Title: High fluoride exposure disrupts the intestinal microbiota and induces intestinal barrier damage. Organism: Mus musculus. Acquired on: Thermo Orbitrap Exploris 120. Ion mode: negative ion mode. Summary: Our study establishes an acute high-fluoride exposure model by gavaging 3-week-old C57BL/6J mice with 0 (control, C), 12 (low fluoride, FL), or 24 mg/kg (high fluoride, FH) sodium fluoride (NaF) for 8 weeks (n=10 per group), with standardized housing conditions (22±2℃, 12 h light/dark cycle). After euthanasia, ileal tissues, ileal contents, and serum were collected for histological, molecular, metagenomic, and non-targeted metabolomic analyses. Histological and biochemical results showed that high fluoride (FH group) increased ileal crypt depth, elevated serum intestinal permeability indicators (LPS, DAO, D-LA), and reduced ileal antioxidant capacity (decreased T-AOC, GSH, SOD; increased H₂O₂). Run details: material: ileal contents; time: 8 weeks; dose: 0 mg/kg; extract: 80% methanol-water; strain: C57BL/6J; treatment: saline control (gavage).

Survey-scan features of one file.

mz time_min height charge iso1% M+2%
572.4807 6.80 2.3e6 1 48 -
453.2304 6.80 9.6e5 - - -
341.1414 6.80 8.2e5 1 27 -
590.4925 6.80 6.7e5 - - -
672.4504 6.80 5.4e5 - - -
716.5946 6.80 4.9e5 - - -
398.1311 6.80 2.4e6 1 25 -
436.2877 6.80 1.0e6 - - -
442.0706 6.80 8.1e5 - - -
459.3317 6.80 5.9e5 - - -
473.2819 6.81 1.6e6 - - -
113.9260 6.81 1.5e6 - - -
714.5066 6.81 1.3e6 1 61 -
378.3001 6.81 1.0e6 - - -
630.5096 6.81 8.1e5 - - -
404.3160 6.81 7.2e5 - - -
463.2874 6.81 7.1e5 - - -
311.2011 6.81 7.0e5 - - -
846.5547 6.81 6.2e5 - - -
557.4573 6.81 5.5e5 - - -
474.3023 6.81 4.8e5 - - -
329.2480 6.81 4.8e5 - - -
118.9266 6.81 3.5e6 - - -
327.2899 6.81 3.5e6 1 28 -
462.3037 6.81 3.5e6 1 31 7
392.3158 6.81 2.8e6 1 31 -
397.3678 6.81 2.4e6 1 30 -
700.6080 6.81 1.9e6 1 69 15
471.3312 6.81 1.6e6 1 28 -
557.2993 6.81 1.5e6 1 28 -
466.1655 6.81 1.4e6 - - -
642.3948 6.81 1.4e6 1 56 -
485.2819 6.81 1.3e6 - - -
327.2322 6.81 1.3e6 - - -
655.1969 6.81 1.3e6 - - -
230.0527 6.81 1.2e6 - - -
413.3627 6.81 1.1e6 1 36 -
846.6661 6.81 1.0e6 1 53 -
453.3941 6.81 9.1e5 1 31 -
609.2764 6.81 9.0e5 1 45 -
427.3784 6.81 8.4e5 1 34 -
352.2844 6.81 7.8e5 1 37 -
628.5511 6.81 7.4e5 - - -
602.5016 6.81 6.5e5 - - -
877.6800 6.81 6.4e5 - - -
440.3161 6.81 5.6e5 - - -
437.2910 6.81 5.3e5 - - -
385.1678 6.81 5.2e5 - - -
481.2979 6.81 5.1e5 - - -
335.1889 6.81 4.9e5 - - -
399.3470 6.82 4.6e6 1 26 -
602.4454 6.82 4.4e6 1 41 10
588.4657 6.82 3.7e6 1 33 -
600.5199 6.82 3.4e6 1 47 9
408.2205 6.82 3.3e6 1 27 -
616.4608 6.82 3.2e6 1 49 8
450.3003 6.82 2.8e6 1 26 -
339.1989 6.82 2.8e6 1 21 -
414.3005 6.82 2.6e6 1 27 -
416.3162 6.82 2.1e6 1 24 -
384.2193 6.82 2.0e6 1 28 -
479.2774 6.82 1.9e6 - - -
483.2769 6.82 1.8e6 1 32 -
726.6241 6.82 1.8e6 1 60 -
728.6390 6.82 1.7e6 1 51 -
513.2885 6.82 1.6e6 - - -
559.4721 6.82 1.3e6 1 39 -
479.3187 6.82 1.2e6 1 26 -
217.8534 6.82 1.1e6 - - -
560.4344 6.82 1.1e6 - - -
525.3241 6.82 7.9e5 1 41 -
402.2313 6.82 7.5e5 - - -
710.6282 6.82 7.4e5 - - -
479.0822 6.82 6.8e5 - - -
337.2048 6.82 6.6e5 - - -
732.5635 6.82 5.6e5 1 48 -
146.9215 6.82 4.2e6 - - -
271.2273 6.82 2.8e6 1 18 -
574.4504 6.82 2.7e6 1 35 -
128.9283 6.82 2.0e6 - - -
446.3267 6.82 1.5e6 1 39 -
194.9054 6.82 1.4e6 - - -
476.2774 6.82 1.3e6 - - -
865.5009 6.82 1.1e6 1 56 -
187.0469 6.82 1.1e6 - - -
474.3614 6.82 1.0e6 1 39 -
497.2923 6.82 9.9e5 1 44 -
481.2568 6.82 9.7e5 1 33 -
325.2377 6.82 8.1e5 - - -
511.3080 6.82 7.6e5 - - -
187.9414 6.82 7.6e5 - - -
293.1771 6.82 7.0e5 - - -
283.2638 6.82 6.7e5 - - -
381.3365 6.82 6.7e5 - - -
232.9315 6.82 6.1e5 - - -
539.1438 6.82 6.1e5 - - -
366.3004 6.82 6.0e5 - - -
400.1284 6.82 5.8e5 - - -
906.8487 6.82 5.6e5 - - -
83.9311 6.82 5.3e5 - - -
